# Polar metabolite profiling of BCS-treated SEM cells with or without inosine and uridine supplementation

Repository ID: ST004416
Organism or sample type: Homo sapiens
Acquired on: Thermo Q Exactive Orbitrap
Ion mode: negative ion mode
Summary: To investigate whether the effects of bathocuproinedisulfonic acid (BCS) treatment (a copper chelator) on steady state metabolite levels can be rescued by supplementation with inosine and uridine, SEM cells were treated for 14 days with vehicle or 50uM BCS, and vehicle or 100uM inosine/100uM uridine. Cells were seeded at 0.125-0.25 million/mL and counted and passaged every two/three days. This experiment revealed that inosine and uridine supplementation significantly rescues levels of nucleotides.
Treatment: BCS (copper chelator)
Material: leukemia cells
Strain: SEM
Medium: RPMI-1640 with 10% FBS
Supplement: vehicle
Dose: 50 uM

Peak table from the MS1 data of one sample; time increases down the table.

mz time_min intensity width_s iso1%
110.992 9.52 2.9e5 5 -
260.993 9.52 2.8e5 6 -
276.987 9.52 2.8e5 5 -
426.069 9.52 2.8e5 9 -
175.089 9.52 2.8e5 12 -
372.003 9.52 2.7e5 25 -
274.003 9.52 2.6e5 7 -
302.052 9.52 2.3e5 12 -
366.068 9.52 2.1e5 20 -
197.007 9.52 2.0e5 6 -
382.052 9.52 2.0e5 16 -
389.033 9.52 1.8e5 12 -
349.041 9.52 1.4e5 8 -
151.995 9.52 1.3e5 15 -
171.031 9.52 1.3e5 37 -
151.982 9.52 1.3e5 26 -
407.063 9.52 1.3e5 8 -
278.998 9.52 1.2e5 16 -
467.046 9.52 1.0e5 13 -
469.083 9.52 9.9e4 14 -
410.102 9.54 1.1e5 14 -
247.967 9.54 1.0e5 12 -
201.005 9.56 1.3e6 23 -
333.059 9.56 7.9e5 13 9
407.083 9.56 2.3e5 33 -
288.996 9.56 9.6e4 16 -
171.989 9.56 9.0e4 7 -
405.048 9.56 8.0e4 15 -
171.104 9.56 7.9e4 10 -
184.026 9.56 7.4e4 7 -
453.993 9.58 2.0e5 15 -
191.091 9.60 9.1e4 10 -
137.037 9.60 6.9e4 8 -
333.046 9.60 6.8e4 14 -
128.981 9.60 6.5e4 7 -
103.004 9.62 8.4e5 19 -
259.022 9.62 4.9e5 16 -
100.040 9.62 4.9e5 53 -
223.025 9.62 1.3e5 27 -
307.007 9.62 6.7e4 8 -
279.036 9.64 2.1e5 31 -
334.046 9.64 9.7e4 21 -
111.021 9.64 8.2e4 13 -
288.975 9.64 7.8e4 13 -
422.062 9.64 7.5e4 13 -
93.035 9.64 7.2e4 9 -
246.975 9.66 2.0e5 16 -
154.982 9.66 1.8e5 40 -
410.987 9.66 1.4e5 13 -
340.204 9.66 9.0e4 22 -
128.000 9.66 8.7e4 24 -
291.008 9.66 7.4e4 15 -
324.065 9.68 1.7e5 49 -
515.088 9.68 1.2e5 20 -
200.975 9.68 9.1e4 15 -
145.052 9.68 7.2e4 13 -
175.018 9.69 3.0e5 20 -
387.041 9.69 1.3e5 9 -
174.965 9.69 1.2e5 21 -
132.976 9.69 1.1e5 15 -
228.052 9.69 9.1e4 24 -
367.069 9.69 8.5e4 14 -
376.021 9.71 1.2e6 14 -
337.041 9.71 8.6e5 19 15
71.014 9.71 7.5e5 10 -
309.046 9.71 3.8e5 19 -
159.012 9.71 2.5e5 14 -
203.001 9.71 2.0e5 13 -
132.974 9.71 1.5e5 10 -
236.988 9.71 1.3e5 10 -
179.048 9.71 1.0e5 6 -
579.962 9.71 9.8e4 20 -
211.002 9.71 6.9e4 8 -
156.031 9.71 6.3e4 6 -
375.056 9.71 6.2e4 7 -
394.031 9.73 1.2e6 15 -
332.031 9.73 1.0e6 13 -
369.031 9.73 2.6e5 15 -
123.903 9.73 9.5e4 33 -
350.041 9.75 9.8e5 13 -
362.005 9.75 5.3e5 10 -
201.039 9.75 2.2e5 14 -
247.027 9.75 1.9e5 13 -
185.010 9.75 1.8e5 23 -
308.992 9.75 1.5e5 10 -
366.998 9.75 1.1e5 12 -
156.014 9.75 1.1e5 16 -
451.053 9.75 1.0e5 12 -
382.992 9.75 8.0e4 5 -
158.015 9.75 7.1e4 5 -
161.047 9.77 1.2e6 17 7
318.015 9.77 1.0e6 9 -
305.032 9.77 7.5e5 13 -
360.026 9.77 6.2e5 12 -
274.025 9.77 5.3e5 9 -
316.036 9.77 4.1e5 13 -
345.058 9.77 2.2e5 15 -
187.026 9.77 1.6e5 28 -
465.069 9.77 1.6e5 13 -
445.053 9.77 1.4e5 12 -
437.074 9.77 1.4e5 24 -
131.017 9.77 1.2e5 16 -
321.063 9.77 1.1e5 7 -
476.047 9.77 9.5e4 8 -
157.088 9.77 7.8e4 12 -
365.018 9.77 7.6e4 16 -
276.041 9.77 7.6e4 8 -
175.041 9.77 7.2e4 19 -
317.032 9.79 1.5e6 13 11
78.959 9.79 3.5e5 33 -
273.073 9.79 3.2e5 13 -
321.027 9.79 2.9e5 15 -
131.036 9.79 2.7e5 20 -
125.026 9.79 2.5e5 33 -
279.072 9.79 1.8e5 9 -
291.036 9.79 1.6e5 28 -
221.067 9.79 1.2e5 10 -
191.030 9.79 9.7e4 6 -
137.029 9.79 9.0e4 8 -
549.090 9.79 8.1e4 19 -
348.026 9.81 1.5e6 17 -
239.078 9.81 2.6e5 16 -
295.885 9.81 2.4e5 46 -
359.007 9.81 2.2e5 9 -
133.011 9.81 2.1e5 9 -
159.031 9.81 1.8e5 33 -
315.017 9.81 1.7e5 13 -
509.059 9.81 1.4e5 19 -
463.072 9.81 1.4e5 12 -
281.051 9.81 1.4e5 16 -
243.062 9.81 1.3e5 10 -
421.042 9.81 1.2e5 13 -
479.048 9.81 1.1e5 10 -
483.080 9.81 1.0e5 15 -
462.059 9.81 1.0e5 7 -
572.977 9.81 9.3e4 10 -
425.094 9.81 9.3e4 22 -
231.015 9.81 8.5e4 8 -
385.027 9.81 7.2e4 8 -
365.036 9.83 9.1e5 15 21
521.059 9.83 2.8e5 10 -
347.002 9.83 2.2e5 10 -
373.022 9.83 2.0e5 9 -
215.033 9.83 1.4e5 14 -
397.079 9.83 1.3e5 13 -
179.049 9.83 1.3e5 8 -
261.042 9.83 8.2e4 12 -
379.965 9.83 8.2e4 7 -
323.062 9.85 1.3e6 36 -
303.036 9.85 6.5e5 19 30
379.068 9.85 5.5e5 16 -
395.063 9.85 3.0e5 13 -
174.014 9.85 2.7e5 16 -
297.883 9.85 1.8e5 35 -
407.064 9.85 1.6e5 20 -
579.102 9.85 1.6e5 8 -
507.043 9.85 1.5e5 6 -
307.031 9.85 1.2e5 13 -
345.023 9.85 1.1e5 8 -
189.005 9.85 1.1e5 36 -
278.999 9.85 9.5e4 6 -
466.088 9.85 9.4e4 12 -
115.078 9.85 9.2e4 21 -
189.022 9.85 7.9e4 7 -
219.176 9.85 7.6e4 9 -
540.073 9.85 7.6e4 9 -
427.028 9.85 6.7e4 8 -
467.085 9.87 3.1e5 17 -
578.960 9.87 2.8e5 26 -
277.037 9.87 2.7e5 14 -
427.042 9.87 2.0e5 8 -
259.046 9.87 1.8e5 21 -
351.028 9.87 1.7e5 16 -
157.015 9.87 1.6e5 6 -
463.053 9.87 1.5e5 12 -
458.902 9.87 1.1e5 23 -
404.028 9.87 8.6e4 7 -
151.995 9.87 7.7e4 8 -
321.046 9.89 1.1e6 13 14
259.984 9.89 6.1e5 5 -
564.964 9.89 5.1e5 10 -
396.971 9.89 4.7e5 9 -
389.017 9.89 4.5e5 10 -
363.068 9.89 3.1e5 8 -
175.035 9.89 3.0e5 9 -
461.057 9.89 2.9e5 13 -
481.064 9.89 2.8e5 16 -
477.069 9.89 2.5e5 26 -
364.055 9.89 2.0e5 13 -
140.037 9.89 1.6e5 51 -
81.046 9.89 1.6e5 13 -
114.057 9.89 1.3e5 35 -
388.021 9.89 1.2e5 8 -
229.036 9.89 1.2e5 22 -
431.083 9.89 1.1e5 21 -
537.053 9.91 5.6e5 8 19
289.033 9.91 4.9e5 13 -
539.069 9.91 3.1e5 22 -
247.046 9.91 2.3e5 16 -
145.052 9.91 9.9e4 8 -
